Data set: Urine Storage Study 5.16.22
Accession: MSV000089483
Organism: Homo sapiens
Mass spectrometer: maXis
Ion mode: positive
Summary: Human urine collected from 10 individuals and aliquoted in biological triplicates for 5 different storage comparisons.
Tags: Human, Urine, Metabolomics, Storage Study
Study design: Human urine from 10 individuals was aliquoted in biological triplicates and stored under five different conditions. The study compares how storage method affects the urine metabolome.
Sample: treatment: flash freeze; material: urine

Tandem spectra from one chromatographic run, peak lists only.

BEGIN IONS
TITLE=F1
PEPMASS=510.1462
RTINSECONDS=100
287.1010 100
288.1027 17
265.1180 12
130.0500 12
270.0734 11
266.1212 4
169.0627 4
147.0793 3
248.0945 3
243.1343 3
123.0518 2
END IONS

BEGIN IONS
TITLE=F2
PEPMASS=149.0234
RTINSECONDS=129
149.0266 100
121.0275 60
65.0392 32
139.0375 6
91.0554 6
63.0245 5
END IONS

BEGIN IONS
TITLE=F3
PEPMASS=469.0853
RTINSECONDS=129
246.0372 100
247.0413 17
383.0799 13
149.0232 8
427.0690 3
248.0396 3
384.0852 3
END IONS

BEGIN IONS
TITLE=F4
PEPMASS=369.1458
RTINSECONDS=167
177.0551 100
130.0654 79
176.0710 59
145.0277 36
149.0603 20
131.0688 15
178.0586 13
193.1170 13
117.0337 10
148.0764 8
89.0616 7
195.0645 6
137.0613 6
217.0317 6
191.0749 6
179.0692 6
151.0763 5
163.0396 5
163.0008 4
146.0336 4
103.0530 4
195.0110 4
END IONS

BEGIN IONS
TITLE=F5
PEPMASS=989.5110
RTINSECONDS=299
319.2271 100
320.2307 21
273.2218 15
301.2164 12
255.2121 5
494.2873 4
274.2212 3
302.2191 3
321.2339 3
337.2372 2
477.2502 2
END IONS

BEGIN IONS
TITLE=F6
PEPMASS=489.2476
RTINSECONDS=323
313.2163 100
314.2210 21
489.2472 11
193.1228 8
323.1977 7
231.1400 7
217.1237 7
325.2159 4
257.1506 4
271.1700 4
201.0918 4
326.2180 3
95.0850 3
471.2393 2
162.1112 2
337.2139 2
END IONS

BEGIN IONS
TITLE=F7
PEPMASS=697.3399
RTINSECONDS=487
659.2872 100
581.2425 92
637.3048 79
582.2461 27
638.3081 27
660.2904 24
525.1801 22
393.0860 15
337.0233 8
583.2493 6
526.1844 5
639.3123 5
469.1192 4
394.0909 2
677.2988 2
239.0482 2
END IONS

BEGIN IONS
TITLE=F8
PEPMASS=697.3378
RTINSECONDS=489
581.2438 100
659.2866 78
637.3046 51
582.2422 30
660.2913 25
525.1747 20
638.3146 15
393.0891 14
394.0911 11
526.1863 10
337.0295 7
583.2510 6
461.3530 5
END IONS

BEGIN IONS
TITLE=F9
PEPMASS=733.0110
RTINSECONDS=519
184.0735 100
131.0694 27
314.2682 16
280.2605 8
117.0885 8
125.0018 8
255.1163 5
315.2701 4
397.1840 4
247.1592 3
699.9675 3
END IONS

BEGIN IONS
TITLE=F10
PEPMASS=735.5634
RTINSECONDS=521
184.0733 100
131.0713 11
185.0759 8
699.4794 6
735.5652 4
124.9985 3
132.0748 3
165.0875 3
699.9819 2
END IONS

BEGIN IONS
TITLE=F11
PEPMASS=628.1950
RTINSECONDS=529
355.0699 100
223.0632 53
356.0706 45
299.0618 44
285.0089 42
225.0433 33
359.0272 25
371.1039 19
281.0504 16
357.0680 14
224.0667 13
266.9992 12
300.0642 12
286.0109 10
167.0560 10
429.0918 10
73.0463 9
341.0193 9
372.1002 7
301.0576 7
164.9201 7
361.0253 6
END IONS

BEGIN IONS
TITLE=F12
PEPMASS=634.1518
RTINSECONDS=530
634.1506 100
356.0690 26
357.0682 22
123.0403 12
223.0661 11
300.0691 11
131.0687 11
209.0773 9
286.0120 8
267.1163 8
288.0076 8
181.0800 8
175.1335 8
117.0917 7
277.1808 7
END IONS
